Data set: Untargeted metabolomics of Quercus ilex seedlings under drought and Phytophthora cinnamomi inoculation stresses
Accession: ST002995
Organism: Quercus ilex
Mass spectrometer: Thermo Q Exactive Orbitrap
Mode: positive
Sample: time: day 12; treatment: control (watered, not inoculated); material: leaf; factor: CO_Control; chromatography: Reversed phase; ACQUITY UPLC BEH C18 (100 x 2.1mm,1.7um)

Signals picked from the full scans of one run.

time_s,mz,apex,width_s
331,579.219,2.7e6,5
331,507.222,2.7e6,3
331,221.117,1.4e6,3
331,309.096,7.7e6,6
331,179.070,6.1e6,8
331,165.054,2.5e6,7
331,488.217,2.5e6,4
331,435.162,1.8e6,2
331,475.159,1.7e6,3
331,341.123,1.6e6,3
331,402.184,1.4e6,3
332,417.151,2.6e6,3
332,289.070,2.5e6,3
332,540.207,1.9e6,3
332,571.199,3.4e6,3
332,207.101,2.7e6,4
332,415.174,1.9e6,4
332,385.164,1.4e6,4
333,477.193,9.0e6,3
333,449.071,4.1e6,3
333,471.052,1.4e6,3
333,211.130,1.3e6,3
333,597.229,8.8e6,5
333,193.158,2.2e6,3
333,601.118,1.5e6,3
333,109.101,9.2e6,3
333,348.201,7.5e6,3
333,109.065,3.4e6,3
333,147.117,2.9e6,3
333,183.138,2.6e6,3
333,105.070,2.3e6,4
333,411.198,1.6e6,7
333,265.119,1.4e6,3
333,99.080,1.4e6,3
333,376.232,1.3e6,3
334,475.302,1.1e7,2
334,151.111,9.7e6,3
334,123.080,9.6e6,3
334,121.065,8.3e6,3
334,149.132,8.2e6,3
